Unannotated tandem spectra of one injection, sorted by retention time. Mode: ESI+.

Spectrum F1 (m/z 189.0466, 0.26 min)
strong (> 20 %) at m/z 83.009 101.020 119.030 129.014 137.040 147.025.
medium (5–20 %) at m/z 84.081 85.007 85.025 100.075 102.021 103.018 111.015 120.031 121.028 139.038 165.036.
weak (≤ 5 %) at m/z 143.039.

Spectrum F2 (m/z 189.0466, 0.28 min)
strong (> 20 %) at m/z 83.009 101.020 119.030 129.014 137.041 147.024.
medium (5–20 %) at m/z 84.081 85.025 102.021 103.017 111.015 120.031 121.028 165.035.
weak (≤ 5 %) at m/z 85.007 100.076 139.040 148.025.

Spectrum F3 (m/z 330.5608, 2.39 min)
strong (> 20 %) at m/z 162.055 264.018.
medium (5–20 %) at m/z 144.044 163.058 190.050 202.017 220.027 238.039 246.007 282.028.
weak (≤ 5 %) at m/z 134.061 174.022 200.002 210.044 229.155 236.023 256.050 268.194.

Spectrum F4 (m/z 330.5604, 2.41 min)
strong (> 20 %) at m/z 162.055 282.028.
medium (5–20 %) at m/z 144.044 163.057 202.017 220.028 229.154 238.039 246.007 256.049 264.017.
weak (≤ 5 %) at m/z 70.066 134.060 174.023 184.006 190.050 254.034 300.038.

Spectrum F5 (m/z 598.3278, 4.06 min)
strong (> 20 %) at m/z 86.097 110.072 159.092 183.113 228.134 239.114 245.186 324.148.
medium (5–20 %) at m/z 132.102 172.072 200.139 211.109 221.103 295.164 301.113 407.184 425.192 593.247.

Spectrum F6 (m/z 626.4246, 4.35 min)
strong (> 20 %) at m/z 623.032 624.035.
medium (5–20 %) at m/z 541.010 626.422.
weak (≤ 5 %) at m/z 86.097 120.080 215.139 216.135 227.176 229.154 298.214 466.233 467.239 478.992 540.012 542.010 559.016 622.028.

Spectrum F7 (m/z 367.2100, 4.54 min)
strong (> 20 %) at m/z 367.208.
medium (5–20 %) at m/z 95.085 110.071 120.081 121.100 123.041 123.080 131.048 139.076 145.100 147.115 169.099 173.094 210.147 219.142 285.185 315.208 365.192.

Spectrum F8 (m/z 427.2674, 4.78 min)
strong (> 20 %) at m/z 137.060 427.265.
medium (5–20 %) at m/z 107.050 121.067 131.086 145.100 147.045 151.111 173.134 175.110 177.054 193.119 228.049 285.069 308.068 351.089 371.208 425.249.

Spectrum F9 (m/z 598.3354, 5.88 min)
strong (> 20 %) at m/z 162.054 190.049 208.060 355.262.
medium (5–20 %) at m/z 163.058 191.052 209.063 356.265.
weak (≤ 5 %) at m/z 245.153 337.251.

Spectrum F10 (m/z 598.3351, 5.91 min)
strong (> 20 %) at m/z 162.054 190.049 208.059 355.262.
medium (5–20 %) at m/z 163.057 191.052 209.063 356.265.
weak (≤ 5 %) at m/z 146.060 227.143 245.152 337.252.

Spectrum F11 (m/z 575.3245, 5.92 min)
strong (> 20 %) at m/z 271.179 272.183 299.174 319.183.
medium (5–20 %) at m/z 124.112 158.095 162.055 172.115 206.098 208.060 229.154 300.177 320.188 347.178 355.262 412.258.
weak (≤ 5 %) at m/z 116.070 190.050.

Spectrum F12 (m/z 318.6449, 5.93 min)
strong (> 20 %) at m/z 107.086 121.101 149.096 194.080 202.017 220.026 238.038 246.007 264.017 282.029.
medium (5–20 %) at m/z 157.100 177.053 192.034 199.149 200.001 254.033 256.049 300.037.

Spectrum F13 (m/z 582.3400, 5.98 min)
strong (> 20 %) at m/z 146.059 162.054 174.054 192.065 208.059.
medium (5–20 %) at m/z 123.042 147.062 175.057 190.049 193.069 337.250 355.260 357.274.
weak (≤ 5 %) at m/z 135.115 147.115 335.220 579.343 580.346.

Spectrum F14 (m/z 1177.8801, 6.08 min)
strong (> 20 %) at m/z 357.278 358.281.
medium (5–20 %) at m/z 339.267 375.288 376.291 785.589 786.592.
weak (≤ 5 %) at m/z 359.284 767.578.

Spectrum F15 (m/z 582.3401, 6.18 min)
strong (> 20 %) at m/z 146.059 174.054 192.065 355.262.
medium (5–20 %) at m/z 147.063 175.057 193.068 356.265.
weak (≤ 5 %) at m/z 128.048 199.147 245.153 247.168 273.185 337.252.

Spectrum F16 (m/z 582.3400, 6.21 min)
strong (> 20 %) at m/z 146.059 174.054 192.064 355.261.
medium (5–20 %) at m/z 147.063 175.057 193.068 356.265.
weak (≤ 5 %) at m/z 128.049 147.115 199.146 213.162 227.143 227.178 245.153 247.169 337.253.

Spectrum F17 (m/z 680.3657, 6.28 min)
strong (> 20 %) at m/z 95.086 123.041 155.081 157.097 163.060 185.091 211.095 214.119 242.109 245.225 263.235 313.149 320.127 337.271 341.145 377.147 458.166 677.426.

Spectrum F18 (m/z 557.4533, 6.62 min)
strong (> 20 %) at m/z 557.453.
medium (5–20 %) at m/z 104.107 109.100 123.038 123.083 147.114 161.131 163.111 175.146 181.085 184.073 185.131 187.144 195.096 223.089 237.111 539.446 555.376.

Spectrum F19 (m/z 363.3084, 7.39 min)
strong (> 20 %) at m/z 123.043 361.270.
medium (5–20 %) at m/z 95.085 121.101 137.055 167.032 191.065 221.080 239.090 305.245 333.243.
weak (≤ 5 %) at m/z 83.082 97.063 99.043 137.094 139.076 141.087 240.095.

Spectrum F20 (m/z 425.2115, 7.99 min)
strong (> 20 %) at m/z 109.100 120.080 123.040 166.084 181.083 193.080 209.074 223.091 251.123.
medium (5–20 %) at m/z 149.131 179.064 195.098 197.074 235.131 237.107 267.119 423.197 423.230.

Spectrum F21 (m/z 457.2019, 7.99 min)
strong (> 20 %) at m/z 123.041 137.055 165.088 181.081 193.081 197.077 209.077 255.118.
medium (5–20 %) at m/z 97.065 109.101 123.078 138.062 179.065 195.097 221.113 237.110 251.121 403.312.

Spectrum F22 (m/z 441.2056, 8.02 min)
strong (> 20 %) at m/z 109.100 123.041 123.079 137.056 165.089 179.067 181.082 188.070 197.076 209.078 223.091 237.107 251.087 255.119 267.118 283.112 439.224.
medium (5–20 %) at m/z 193.081.

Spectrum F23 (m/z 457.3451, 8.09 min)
strong (> 20 %) at m/z 123.040 457.345.
medium (5–20 %) at m/z 123.080 137.057 137.095 149.129 165.089 179.068 181.081 183.060 193.082 195.097 197.077 209.077 237.105 255.116 256.261 267.119.

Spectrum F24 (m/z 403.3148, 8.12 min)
strong (> 20 %) at m/z 123.041 403.313.
medium (5–20 %) at m/z 81.070 97.065 109.100 123.081 137.058 137.094 157.095 163.111 183.060 197.075 203.068 219.100 221.082 255.121 267.125 271.113.

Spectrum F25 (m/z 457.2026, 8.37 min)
strong (> 20 %) at m/z 123.040 455.330.
medium (5–20 %) at m/z 97.064 107.083 123.079 137.056 165.087 183.060 193.082 195.097 197.077 207.098 209.076 211.093 251.122 267.116 269.132 329.155.

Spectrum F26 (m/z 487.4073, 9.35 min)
strong (> 20 %) at m/z 487.406.
medium (5–20 %) at m/z 123.041 137.055 179.067 181.081 195.094 197.077 209.076 221.113 485.392.
weak (≤ 5 %) at m/z 109.101 123.079 139.071 179.104 211.093 223.092 255.117 267.116.

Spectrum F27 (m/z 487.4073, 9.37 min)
strong (> 20 %) at m/z 485.390 487.407.
medium (5–20 %) at m/z 97.064 109.100 121.100 123.040 123.077 137.056 181.081 183.060 193.079 197.076 209.078 223.090 237.107 255.115.
weak (≤ 5 %) at m/z 195.096 283.111.

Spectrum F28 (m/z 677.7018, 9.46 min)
strong (> 20 %) at m/z 123.041 197.077 677.695.
medium (5–20 %) at m/z 115.073 117.090 133.083 137.055 175.132 181.080 193.082 207.095 223.091 233.171 251.122 255.120 329.153 369.181 675.498.

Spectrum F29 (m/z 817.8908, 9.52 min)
strong (> 20 %) at m/z 815.547 816.054 817.888.
medium (5–20 %) at m/z 117.090 175.131 814.857 815.195 815.863.
weak (≤ 5 %) at m/z 99.080 115.075 157.120 233.172 431.273 438.286 467.305 518.338 525.340 816.196.

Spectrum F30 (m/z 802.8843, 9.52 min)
strong (> 20 %) at m/z 800.186 800.519 800.854 802.877.
medium (5–20 %) at m/z 115.074 117.090 123.041 157.121 175.131 233.172 389.249 447.291 467.300 505.331 679.460 737.501 795.536 801.187.

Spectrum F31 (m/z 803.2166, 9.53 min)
strong (> 20 %) at m/z 800.185 800.520 803.212.
medium (5–20 %) at m/z 115.075 117.090 175.132 233.172 447.289 800.855 801.191.
weak (≤ 5 %) at m/z 157.120 186.123 389.249 438.283 505.330 563.372 795.539 801.520.

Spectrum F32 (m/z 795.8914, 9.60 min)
strong (> 20 %) at m/z 117.090 157.122 175.132 233.173 380.245 389.250 409.264 438.286 438.789 447.290 467.306 467.807 496.328 496.828 505.332 525.346 525.851 554.365.

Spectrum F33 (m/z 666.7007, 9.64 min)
strong (> 20 %) at m/z 663.438 663.774 664.108 666.696.
medium (5–20 %) at m/z 117.091 123.042 137.058 175.133 179.105 181.085 195.098 197.078 209.080 211.094 237.111 255.118 329.154 664.440.

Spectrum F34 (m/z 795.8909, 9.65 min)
strong (> 20 %) at m/z 117.091 175.132 186.123 233.174 380.245 389.251 409.267 438.287 438.790 447.293 467.309 467.809 496.328 496.827 525.349 554.369 583.388 737.498.

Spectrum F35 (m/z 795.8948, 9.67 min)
strong (> 20 %) at m/z 117.091 175.132 380.246 389.251 409.266 438.289 438.787 447.291 467.310 496.329 496.832 505.334 525.350 525.851 554.370 554.872 583.393 737.499.

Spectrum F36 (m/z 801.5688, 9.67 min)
strong (> 20 %) at m/z 115.076 117.091 157.121 175.132 233.174 380.244 389.253 409.266 438.285 447.294 467.309 496.330 505.335 525.350 554.370 621.418 679.459 795.543.

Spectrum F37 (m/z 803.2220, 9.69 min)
strong (> 20 %) at m/z 803.220.
weak (≤ 5 %) at m/z 117.091 175.133 186.124 233.175 380.245 389.252 409.267 438.288 447.292 467.310 467.811 496.329 525.353 554.372 583.392 679.463 795.543.

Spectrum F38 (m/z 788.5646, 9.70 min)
strong (> 20 %) at m/z 87.045 99.081 108.086 115.076 117.091 133.085 137.106 157.121 166.128 175.132 233.175 389.250 447.294 505.337 563.375 621.419 679.461 737.504.

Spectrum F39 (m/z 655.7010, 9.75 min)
strong (> 20 %) at m/z 123.042 181.084 195.101 209.081 655.694.
medium (5–20 %) at m/z 117.091 137.058 175.135 193.085 197.079 211.096 237.110 255.122 295.153 311.147 313.196 329.158 351.179.

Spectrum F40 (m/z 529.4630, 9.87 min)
strong (> 20 %) at m/z 529.464.
medium (5–20 %) at m/z 123.043 197.080 209.080 527.393 527.448.
weak (≤ 5 %) at m/z 123.080 137.058 179.068 181.086 183.066 193.086 195.102 223.096 237.113 267.124 283.118 329.163.

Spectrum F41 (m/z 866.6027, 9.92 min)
strong (> 20 %) at m/z 866.602.
weak (≤ 5 %) at m/z 87.045 117.092 123.043 133.088 157.123 175.134 211.096 233.177 388.250 417.268 446.293 475.313 533.349 679.467 737.509 795.550 853.599.

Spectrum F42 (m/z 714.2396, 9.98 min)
strong (> 20 %) at m/z 714.238.
medium (5–20 %) at m/z 117.092 123.043 133.088 137.059 175.135 181.086 195.102 197.079 209.082 211.097 255.122 267.124 385.185 397.189 711.447.
weak (≤ 5 %) at m/z 193.087 311.150.

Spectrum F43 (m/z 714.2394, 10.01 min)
strong (> 20 %) at m/z 714.238.
medium (5–20 %) at m/z 117.092 123.044 137.058 181.086 197.080 209.081 211.097 255.123 329.162 369.191.
weak (≤ 5 %) at m/z 175.134 195.102 237.113 267.122 311.150 341.161 397.190.

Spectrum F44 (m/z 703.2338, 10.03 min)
strong (> 20 %) at m/z 701.440 703.230.
medium (5–20 %) at m/z 117.092 123.043 137.059 181.087 195.102 197.081 209.082 251.129 255.123 329.161 369.196 385.185 387.201 399.203 701.369 701.577.

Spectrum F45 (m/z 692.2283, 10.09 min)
strong (> 20 %) at m/z 692.224.
medium (5–20 %) at m/z 115.077 117.093 123.043 137.059 181.086 183.063 193.085 195.101 197.080 209.085 211.097 237.113 255.124 313.166 329.161 341.161 385.193.

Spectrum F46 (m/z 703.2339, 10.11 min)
strong (> 20 %) at m/z 703.232.
medium (5–20 %) at m/z 123.043 197.082 209.082 251.130 255.125 329.164 387.202 701.447 701.571.
weak (≤ 5 %) at m/z 133.089 137.059 175.136 181.087 221.117 237.114 311.152 554.383.

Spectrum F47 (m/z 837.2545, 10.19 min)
strong (> 20 %) at m/z 837.254.
weak (≤ 5 %) at m/z 115.076 117.092 157.124 175.135 186.126 197.080 233.179 402.266 409.276 438.292 460.305 467.314 496.332 518.351 525.357 554.380 737.511.

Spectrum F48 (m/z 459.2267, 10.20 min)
strong (> 20 %) at m/z 121.064 123.044 137.059 139.077 177.091 181.086 183.065 195.100 197.080 209.083 211.098 255.125 269.140 457.335 459.224.
medium (5–20 %) at m/z 179.069 193.085 403.324.

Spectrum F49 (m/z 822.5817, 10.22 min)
strong (> 20 %) at m/z 822.578.
weak (≤ 5 %) at m/z 108.087 117.093 175.136 233.178 409.272 438.293 447.300 467.317 496.336 525.359 525.861 554.375 583.401 679.467 737.511 795.559 820.553.

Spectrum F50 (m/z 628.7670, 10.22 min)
strong (> 20 %) at m/z 628.767.
medium (5–20 %) at m/z 123.043 137.060 181.085 193.086 197.082 209.081 211.097 237.115 311.153 313.168 329.161.
weak (≤ 5 %) at m/z 195.103 223.098 253.107 255.122 325.167 341.161.

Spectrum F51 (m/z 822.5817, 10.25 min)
strong (> 20 %) at m/z 822.579.
weak (≤ 5 %) at m/z 117.093 175.136 233.178 409.272 438.294 447.301 467.316 496.338 496.840 525.356 525.859 554.380 583.400 679.469 795.562 820.306 820.560.

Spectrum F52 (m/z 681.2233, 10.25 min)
strong (> 20 %) at m/z 681.219.
medium (5–20 %) at m/z 123.043 137.060 175.135 209.081 211.098 237.114 255.125 677.804 678.137 678.470.
weak (≤ 5 %) at m/z 179.070 181.086 193.088 195.103 197.082 253.109 311.158.

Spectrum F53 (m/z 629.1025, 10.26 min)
strong (> 20 %) at m/z 329.163 627.539 629.102.
medium (5–20 %) at m/z 123.044 137.060 181.086 193.086 195.102 197.080 209.082 237.113 251.129 253.109 255.127 313.165 325.165 571.516 627.333.

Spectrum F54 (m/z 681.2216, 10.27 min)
strong (> 20 %) at m/z 681.218.
medium (5–20 %) at m/z 117.093 123.043 137.058 175.137 181.086 197.081 209.083 237.114 255.122 381.195 677.802 678.136 678.466.
weak (≤ 5 %) at m/z 157.125 193.088 438.293 612.421.

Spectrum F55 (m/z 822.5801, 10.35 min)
strong (> 20 %) at m/z 822.580.
weak (≤ 5 %) at m/z 117.093 175.137 409.273 438.295 467.314 467.816 496.337 496.840 525.361 525.859 554.379 583.401 795.559 819.227 819.559 820.308 820.560.

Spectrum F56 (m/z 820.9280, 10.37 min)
strong (> 20 %) at m/z 117.093 175.135 409.273 438.295 438.795 447.301 467.314 467.818 496.337 496.841 525.358 554.379 554.882 583.400 737.516 795.555 818.890 819.226.

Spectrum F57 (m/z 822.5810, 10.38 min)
strong (> 20 %) at m/z 822.580.
weak (≤ 5 %) at m/z 117.093 175.135 389.257 409.273 438.295 447.299 467.316 467.819 496.338 525.355 525.860 554.379 583.401 612.424 795.557 819.229 820.561.

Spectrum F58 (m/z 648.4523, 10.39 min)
strong (> 20 %) at m/z 648.451.
medium (5–20 %) at m/z 123.043 197.082 329.162.
weak (≤ 5 %) at m/z 137.059 181.087 193.088 195.104 209.082 253.109 255.124 271.118 341.163 389.258 438.295 447.308 644.949 645.544.

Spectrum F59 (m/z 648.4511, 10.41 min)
strong (> 20 %) at m/z 648.451.
medium (5–20 %) at m/z 137.059 255.123 329.161 645.553.
weak (≤ 5 %) at m/z 117.092 123.043 123.083 181.085 195.103 197.082 209.080 211.096 237.112 341.163 496.337 543.485 645.442.

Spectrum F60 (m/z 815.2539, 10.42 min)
strong (> 20 %) at m/z 117.093 175.136 186.126 380.252 409.274 438.295 438.796 447.299 467.316 467.817 496.339 496.838 525.361 525.861 554.379 583.402 612.424 737.514.

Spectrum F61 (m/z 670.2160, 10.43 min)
strong (> 20 %) at m/z 670.213.
medium (5–20 %) at m/z 123.044 137.060 181.087 183.065 193.086 195.103 197.082 209.083 235.134 237.114 255.125 329.163 667.461 667.953.
weak (≤ 5 %) at m/z 251.129 325.170 369.192.

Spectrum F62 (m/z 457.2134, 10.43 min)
strong (> 20 %) at m/z 123.044 137.060 179.071 181.086 193.087 197.081 209.082 237.113 255.124 267.125 269.138 455.344.
medium (5–20 %) at m/z 123.083 165.054 177.091 183.066 325.167 455.237.

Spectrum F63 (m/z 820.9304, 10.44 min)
strong (> 20 %) at m/z 380.251 389.258 409.272 438.294 438.796 467.316 467.817 496.339 496.840 525.359 525.863 554.380 554.882 583.401 612.424 679.473 737.515 795.558.

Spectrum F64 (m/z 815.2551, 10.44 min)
strong (> 20 %) at m/z 117.093 175.136 380.253 409.274 438.295 438.796 447.302 467.316 467.817 496.339 496.839 525.359 525.862 554.380 554.883 583.402 612.423 795.559.

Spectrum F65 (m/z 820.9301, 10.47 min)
strong (> 20 %) at m/z 117.093 380.252 409.275 438.295 447.302 467.317 467.818 496.339 496.841 525.359 525.860 554.382 554.881 583.404 612.422 641.446 737.514 795.557.

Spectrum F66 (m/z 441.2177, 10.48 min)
strong (> 20 %) at m/z 121.065 123.044 137.061 177.089 179.107 181.087 183.066 193.087 197.081 209.082 223.099 235.136 237.112 251.129 255.126 311.152 439.239.
medium (5–20 %) at m/z 309.171.

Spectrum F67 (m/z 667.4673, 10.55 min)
strong (> 20 %) at m/z 667.466.
medium (5–20 %) at m/z 123.044 329.162 467.321.
weak (≤ 5 %) at m/z 117.093 175.135 181.087 195.104 197.082 209.081 255.125 343.180 365.201 380.252 409.276 438.301 496.339 563.389.

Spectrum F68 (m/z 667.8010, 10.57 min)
strong (> 20 %) at m/z 667.800.
medium (5–20 %) at m/z 123.044.
weak (≤ 5 %) at m/z 137.061 181.087 193.087 195.103 197.083 209.083 237.113 255.125 329.164 351.229 367.181 389.262 409.274 447.302 496.345 505.346.

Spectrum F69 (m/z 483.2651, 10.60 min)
strong (> 20 %) at m/z 123.045 137.059 165.056 177.091 179.072 181.086 193.087 195.102 197.084 209.082 221.121 223.098 235.135 237.114 255.123 293.141 295.158 483.264.

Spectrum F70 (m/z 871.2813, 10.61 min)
strong (> 20 %) at m/z 871.282.
medium (5–20 %) at m/z 822.582.
weak (≤ 5 %) at m/z 99.083 117.091 123.044 137.059 157.125 431.288 482.326 496.340 511.345 525.359 540.367 554.379 569.390 822.247 822.919 823.251.

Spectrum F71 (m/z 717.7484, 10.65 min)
strong (> 20 %) at m/z 717.747.
medium (5–20 %) at m/z 123.045 137.060 181.087 197.082 255.124 329.163 716.164.
weak (≤ 5 %) at m/z 193.088 209.082 235.137 267.127 271.119 311.155 341.169 385.195 387.204 715.624.

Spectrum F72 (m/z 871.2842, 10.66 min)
strong (> 20 %) at m/z 871.283.
medium (5–20 %) at m/z 822.587.
weak (≤ 5 %) at m/z 99.084 117.093 175.137 438.296 453.302 482.327 496.342 511.346 525.359 540.367 569.389 795.559 822.248 822.920 823.255 869.448.

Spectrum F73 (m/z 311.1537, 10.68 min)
strong (> 20 %) at m/z 123.045 181.088 183.067 309.172.
medium (5–20 %) at m/z 121.065 123.085 138.067 179.073 195.104 197.085 221.123 237.116 251.101 251.125 253.145 255.127 309.137 311.149.

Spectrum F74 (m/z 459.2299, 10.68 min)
strong (> 20 %) at m/z 121.065 123.044 124.049 137.060 165.056 179.071 181.086 183.067 193.087 195.102 197.084 209.083 237.114 253.145 255.126 269.141 311.153 457.355.

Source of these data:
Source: Mus musculus
Mass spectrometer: maXis
Preparation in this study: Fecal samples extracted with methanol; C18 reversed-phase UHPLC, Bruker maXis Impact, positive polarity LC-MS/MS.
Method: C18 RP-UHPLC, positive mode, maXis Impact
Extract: methanol
Material: feces
Project: SEED Mouse Fecal
MassIVE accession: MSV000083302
